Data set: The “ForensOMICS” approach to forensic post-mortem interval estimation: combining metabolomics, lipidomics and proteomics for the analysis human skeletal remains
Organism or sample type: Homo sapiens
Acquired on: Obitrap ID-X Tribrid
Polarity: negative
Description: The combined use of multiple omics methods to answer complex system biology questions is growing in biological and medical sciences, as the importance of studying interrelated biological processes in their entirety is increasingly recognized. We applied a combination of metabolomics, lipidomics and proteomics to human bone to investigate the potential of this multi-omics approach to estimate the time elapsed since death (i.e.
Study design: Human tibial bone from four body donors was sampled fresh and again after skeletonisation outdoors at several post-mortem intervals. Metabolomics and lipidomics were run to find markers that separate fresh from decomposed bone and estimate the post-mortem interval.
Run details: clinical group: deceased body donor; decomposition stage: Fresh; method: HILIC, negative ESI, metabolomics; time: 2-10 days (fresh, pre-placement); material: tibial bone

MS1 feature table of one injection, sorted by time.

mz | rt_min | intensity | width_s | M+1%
951.665 | 8.72 | 4.0e4 | 6 | 77
810.615 | 8.72 | 3.9e4 | 22 | -
797.397 | 8.72 | 3.1e4 | 21 | -
792.608 | 8.72 | 7.9e4 | 6 | 54
953.682 | 8.74 | 7.4e4 | 26 | -
1019.718 | 8.74 | 5.9e4 | 6 | 53
751.407 | 8.74 | 5.9e4 | 19 | -
811.590 | 8.74 | 4.5e4 | 6 | -
798.424 | 8.74 | 3.8e4 | 30 | -
904.654 | 8.74 | 3.3e4 | 22 | -
377.299 | 8.74 | 3.2e4 | 25 | -
783.633 | 8.74 | 3.1e4 | 4 | -
508.874 | 8.74 | 1.2e5 | 30 | -
959.751 | 8.74 | 1.0e5 | 22 | -
899.645 | 8.74 | 3.2e4 | 3 | -
973.611 | 8.74 | 3.1e4 | 4 | -
925.694 | 8.76 | 5.7e4 | 7 | -
721.410 | 8.76 | 3.2e4 | 17 | -
446.261 | 8.76 | 3.2e4 | 14 | -
694.596 | 8.76 | 3.2e4 | 8 | -
763.457 | 8.76 | 3.1e4 | 16 | -
952.746 | 8.77 | 1.5e5 | 23 | -
1016.743 | 8.77 | 1.2e5 | 17 | -
1049.744 | 8.77 | 7.4e4 | 21 | -
953.723 | 8.77 | 6.4e4 | 17 | -
668.581 | 8.77 | 4.2e4 | 4 | -
1065.724 | 8.77 | 4.1e4 | 15 | -
1089.721 | 8.77 | 3.9e4 | 14 | 97
812.592 | 8.77 | 3.1e4 | 2 | -
933.658 | 8.77 | 3.0e4 | 9 | -
576.861 | 8.78 | 8.6e4 | 29 | -
673.391 | 8.78 | 4.5e4 | 21 | 70
1042.718 | 8.78 | 3.1e4 | 7 | -
1057.709 | 8.79 | 6.9e4 | 12 | -
1111.719 | 8.79 | 4.5e4 | 6 | 83
510.879 | 8.79 | 4.3e4 | 31 | -
725.604 | 8.79 | 4.0e4 | 3 | -
1105.713 | 8.79 | 3.9e4 | 16 | -
861.642 | 8.79 | 3.4e4 | 23 | -
624.554 | 8.80 | 1.4e5 | 5 | 31
1033.750 | 8.80 | 8.0e4 | 21 | -
695.580 | 8.80 | 7.8e4 | 4 | 62
878.552 | 8.80 | 6.6e4 | 17 | 46
374.905 | 8.80 | 6.2e4 | 24 | -
959.672 | 8.80 | 5.4e4 | 8 | -
954.727 | 8.80 | 5.0e4 | 10 | -
1050.748 | 8.80 | 4.9e4 | 19 | -
681.563 | 8.80 | 4.5e4 | 5 | -
760.524 | 8.80 | 4.3e4 | 32 | -
1038.726 | 8.80 | 4.2e4 | 15 | -
614.526 | 8.80 | 4.1e4 | 4 | -
498.913 | 8.80 | 4.0e4 | 29 | -
712.835 | 8.80 | 3.8e4 | 19 | -
886.459 | 8.80 | 3.8e4 | 15 | -
833.562 | 8.80 | 3.7e4 | 16 | -
765.618 | 8.80 | 3.4e4 | 15 | -
776.600 | 8.80 | 3.3e4 | 5 | -
764.453 | 8.80 | 3.1e4 | 15 | -
756.544 | 8.80 | 3.1e4 | 14 | -
698.584 | 8.81 | 1.1e5 | 5 | 45
520.908 | 8.81 | 9.4e4 | 31 | -
368.888 | 8.81 | 7.4e4 | 27 | -
762.454 | 8.81 | 4.8e4 | 20 | -
935.753 | 8.81 | 3.1e4 | 8 | -
791.637 | 8.82 | 1.4e5 | 6 | -
1058.712 | 8.82 | 5.1e4 | 7 | -
560.883 | 8.82 | 4.5e4 | 30 | -
718.852 | 8.82 | 3.4e4 | 27 | -
730.328 | 8.82 | 2.9e4 | 9 | -
629.544 | 8.84 | 7.1e4 | 5 | 50
726.532 | 8.84 | 7.0e4 | 5 | 67
588.895 | 8.84 | 6.0e4 | 17 | -
650.865 | 8.84 | 6.0e4 | 26 | -
572.849 | 8.84 | 4.3e4 | 19 | -
1041.713 | 8.84 | 4.2e4 | 13 | -
370.242 | 8.84 | 3.2e4 | 21 | -
578.866 | 8.84 | 3.1e4 | 11 | -
656.882 | 8.84 | 3.1e4 | 8 | -
721.596 | 8.85 | 1.3e5 | 6 | 59
818.655 | 8.85 | 9.4e4 | 6 | -
792.641 | 8.85 | 8.4e4 | 6 | -
872.679 | 8.85 | 8.0e4 | 5 | 58
672.568 | 8.85 | 7.3e4 | 5 | 57
781.569 | 8.85 | 4.6e4 | 18 | -
680.543 | 8.85 | 3.7e4 | 4 | -
862.646 | 8.85 | 3.1e4 | 6 | -
747.610 | 8.85 | 3.0e4 | 5 | -
369.157 | 8.86 | 1.4e5 | 312 | -
839.618 | 8.86 | 1.2e5 | 13 | -
751.606 | 8.86 | 8.7e4 | 7 | 61
754.547 | 8.86 | 7.7e4 | 21 | -
877.550 | 8.86 | 7.5e4 | 17 | -
640.837 | 8.86 | 3.4e4 | 12 | -
962.771 | 8.86 | 3.3e4 | 7 | -
995.713 | 8.86 | 1.6e5 | 31 | 75
369.239 | 8.86 | 1.3e5 | 37 | -
599.526 | 8.86 | 1.2e5 | 5 | 37
1006.695 | 8.86 | 8.4e4 | 3 | -
1152.694 | 8.86 | 7.8e4 | 4 | 64
846.666 | 8.86 | 7.6e4 | 5 | 73
